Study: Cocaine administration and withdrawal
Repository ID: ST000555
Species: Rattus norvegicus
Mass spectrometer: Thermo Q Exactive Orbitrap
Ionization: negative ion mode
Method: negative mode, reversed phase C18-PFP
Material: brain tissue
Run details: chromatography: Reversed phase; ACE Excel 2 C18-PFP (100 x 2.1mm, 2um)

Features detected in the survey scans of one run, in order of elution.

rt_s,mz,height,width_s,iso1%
324,375.0,5.8e4,3,-
325,345.4,2.2e5,10,-
325,445.4,1.2e5,2,-
325,333.3,8.4e4,5,-
325,657.8,6.7e4,2,-
325,662.1,5.0e4,3,-
325,687.5,4.1e4,7,-
325,221.2,1.5e5,2,-
325,585.3,9.4e4,1,-
325,873.5,4.9e4,3,-
325,341.3,4.3e4,2,-
325,875.4,4.1e4,4,-
325,522.2,1.2e6,2,29
325,544.4,1.4e5,2,-
325,545.3,9.0e4,2,-
325,347.3,6.8e4,3,-
325,716.5,5.6e4,3,-
325,645.7,5.3e4,3,-
325,285.4,4.4e4,4,-
325,184.2,4.1e4,2,-
326,255.2,8.5e7,2,16
326,510.9,1.6e7,2,29
326,305.3,8.7e6,2,25
326,510.0,1.7e6,2,-
326,560.9,8.5e5,2,-
326,560.1,5.2e5,2,-
326,597.4,4.2e5,2,44
326,301.0,3.8e5,2,-
326,287.9,9.0e4,2,-
326,533.4,6.0e4,2,-
326,509.4,6.0e5,2,-
326,587.2,1.1e5,2,44
326,874.6,5.5e4,3,-
326,366.3,4.6e4,4,-
327,351.3,3.0e5,2,-
327,367.6,6.5e4,2,-
327,557.0,5.6e4,2,-
327,473.4,2.1e6,2,36
327,536.9,1.5e6,2,-
327,293.3,1.9e5,3,19
327,445.6,1.0e5,2,-
327,352.6,7.7e4,3,-
328,267.3,3.8e5,2,-
328,585.5,2.4e5,2,-
328,586.7,2.3e5,2,-
328,549.7,1.3e5,2,-
328,873.1,6.5e4,2,-
328,903.0,6.2e4,3,-
328,682.6,5.1e4,2,-
328,842.1,4.4e4,4,55
328,281.3,1.0e8,2,18
328,562.9,2.3e7,2,42
328,561.8,1.8e6,2,-
328,326.8,6.8e5,2,18
328,498.4,3.7e5,2,15
328,585.7,3.5e5,3,-
328,613.0,2.3e5,2,-
328,878.6,2.2e5,1,-
328,393.7,9.7e4,2,-
328,379.0,9.1e4,2,-
328,728.2,8.4e4,1,-
328,627.1,7.8e4,3,-
328,668.0,7.4e4,3,61
328,910.9,7.0e4,2,-
328,860.5,6.7e4,3,-
328,633.6,5.9e4,3,-
328,576.2,5.7e4,3,-
328,889.3,5.7e4,9,-
328,731.6,5.6e4,2,-
328,683.4,5.6e4,3,-
328,325.5,5.3e4,2,-
328,789.4,5.2e4,2,-
328,880.3,5.1e4,1,-
328,670.4,4.4e4,5,-
328,447.5,4.1e4,3,-
328,365.1,1.3e5,2,-
328,872.6,6.6e4,4,-
328,717.4,6.5e4,2,-
328,668.7,5.5e4,3,-
328,451.5,4.6e4,2,-
328,615.3,4.4e4,3,-
328,698.4,4.3e4,6,-
329,640.4,4.0e5,2,32
329,661.9,9.9e4,2,48
329,965.1,5.6e4,3,-
329,922.6,5.1e4,4,-
329,550.9,6.1e5,2,31
329,612.4,1.5e5,1,-
329,667.4,7.1e4,2,-
329,415.1,5.9e4,3,-
329,874.5,5.9e4,2,-
329,347.5,5.0e4,3,-
329,660.5,4.8e4,2,-
329,614.8,4.6e4,2,-
329,269.3,6.3e6,3,20
329,331.3,3.8e6,2,22
329,539.7,5.1e4,2,-
330,248.2,1.8e5,2,24
330,302.5,8.1e4,1,-
331,319.4,1.0e5,2,-
331,307.3,1.3e6,2,23
331,205.1,1.0e6,2,13
331,450.3,2.8e5,2,27
331,271.4,1.1e5,3,10
331,476.3,1.1e5,2,33
332,357.3,1.4e5,2,17
333,295.3,8.6e5,2,22
334,500.3,2.4e5,2,32
334,890.3,4.8e4,3,-
335,476.3,5.5e5,2,30
335,635.0,1.0e5,5,-
335,899.3,6.0e4,3,-
335,875.5,5.9e4,6,-
335,651.5,4.2e4,3,-
335,318.5,2.8e7,2,18
335,317.7,7.2e6,2,-
335,637.5,1.4e6,2,35
335,316.7,1.1e6,2,-
335,364.2,2.5e5,2,18
335,635.6,2.5e5,2,-
335,634.5,8.3e4,3,-
335,559.7,7.1e4,3,-
335,315.6,6.8e4,2,-
335,648.7,4.5e4,15,49
335,650.6,4.4e4,3,-
335,351.1,8.4e4,2,38
336,602.2,4.2e5,2,30
336,832.7,5.8e4,2,-
336,601.7,2.9e5,2,-
336,616.0,1.5e5,2,48
336,824.5,4.9e4,2,-
337,283.3,3.7e7,2,17
337,566.9,2.3e6,2,39
337,566.1,4.3e5,2,-
337,329.0,2.9e5,2,25
337,615.1,7.7e4,2,-
337,565.0,6.7e4,2,-
337,367.0,4.9e4,2,19
337,825.4,4.5e4,3,-
337,875.0,8.2e4,2,-
337,873.6,6.7e4,2,-
337,885.5,6.6e4,7,-
337,629.0,5.1e4,2,40
337,902.3,4.4e4,8,-
338,901.3,4.5e4,4,-
338,884.5,7.1e4,8,-
339,309.3,1.3e6,2,22
339,359.3,5.1e4,2,-
339,835.6,3.5e5,7,52
340,478.3,2.3e5,2,35
340,363.2,7.7e4,2,22
340,275.3,5.9e4,2,18
340,295.3,4.7e4,2,-
340,857.3,4.1e4,7,64
340,901.4,4.0e4,19,-
341,297.3,1.9e5,3,21
341,554.1,1.2e5,2,23
341,568.0,1.1e5,3,25
341,452.3,7.6e4,2,23
342,688.5,5.4e4,11,-
342,874.7,5.2e4,11,-
344,478.3,1.7e6,2,26
344,297.3,2.1e5,2,20
344,957.1,1.4e5,2,-
344,583.9,7.8e4,2,23
344,979.5,6.4e4,3,48
345,561.9,9.8e4,3,23
345,618.0,9.0e4,2,50
345,604.1,9.3e4,2,33
345,695.4,7.6e4,3,50
347,580.1,1.6e5,2,33
347,594.0,1.4e5,2,39
347,406.7,5.1e4,1,-
347,375.0,4.2e4,2,-
348,389.2,4.1e5,2,28
348,283.3,2.7e5,3,20
348,301.3,1.5e5,2,28
348,831.6,7.0e4,31,-
348,315.2,6.4e4,2,-
348,418.7,5.2e4,3,19
350,875.0,9.1e4,3,-
350,277.2,3.7e5,2,18
350,350.8,1.4e5,2,-
350,394.7,1.3e5,2,30
350,365.2,1.3e5,2,24
350,259.2,9.5e4,2,16
350,904.4,4.0e4,10,81
352,909.6,1.3e5,6,61
352,832.6,4.5e4,24,-
353,311.4,1.0e6,2,25
354,283.3,1.6e5,5,28
354,874.9,8.5e4,3,-
354,401.0,4.8e4,4,27
354,627.3,4.3e4,19,-
355,253.3,3.1e5,3,19
355,370.8,8.1e4,2,-
355,327.0,7.4e4,2,20
355,337.4,5.7e4,3,27
355,883.5,4.0e4,3,-
356,644.8,4.0e4,6,-
356,674.7,3.9e4,24,60
356,345.3,2.7e5,45,33
356,445.4,1.6e5,18,-
356,861.6,1.3e5,6,45
356,759.6,6.4e4,24,61
356,656.8,5.5e4,7,-
356,538.6,4.3e4,9,39
356,891.3,4.0e4,6,35
357,645.6,6.1e4,26,48
357,873.6,5.8e4,17,-
357,556.1,4.3e4,2,33
357,367.4,1.1e5,3,-
357,415.2,1.0e5,2,22
357,875.4,8.7e4,12,-
358,480.3,5.7e5,2,35
358,965.2,7.2e4,4,59
359,377.0,1.6e5,2,23
359,420.9,1.2e5,2,38
359,446.5,5.9e4,18,48
360,303.3,5.6e5,2,23
360,391.2,5.1e5,2,31
360,285.2,4.8e5,2,23
360,907.3,1.3e5,11,61
360,420.7,1.2e5,3,38
360,409.0,8.2e4,3,24
360,317.3,8.2e4,2,24
360,660.6,7.0e4,13,-
360,645.2,4.5e4,5,-
360,419.7,4.5e4,2,-
361,885.6,2.3e6,9,50
361,874.7,5.7e4,14,-
361,596.0,1.5e5,3,36
361,659.6,1.5e5,11,-
362,582.1,1.2e5,2,31
362,279.3,6.6e5,2,20
362,887.6,3.8e5,9,28
362,396.8,1.9e5,2,19
362,352.9,1.8e5,3,8
362,352.3,6.0e4,3,-
362,353.8,4.7e4,3,-
363,906.7,5.6e4,7,-
365,950.6,4.2e4,11,-
365,403.3,4.3e4,6,-
365,417.3,8.8e4,2,31
365,990.8,4.2e4,11,-
369,717.6,5.1e4,14,-
369,875.3,1.4e5,11,-
369,925.2,1.4e5,3,46
369,714.5,5.4e4,5,53
371,409.4,1.6e5,3,28
372,876.3,6.3e4,11,-
373,966.3,4.5e4,6,-
373,861.6,8.9e5,6,48
373,883.3,9.5e4,7,61
373,716.6,6.7e4,8,-
373,966.9,4.9e4,5,50
374,925.5,4.7e4,2,-
374,536.6,4.3e4,5,36
374,889.4,6.2e4,11,59
377,400.9,5.3e4,4,8
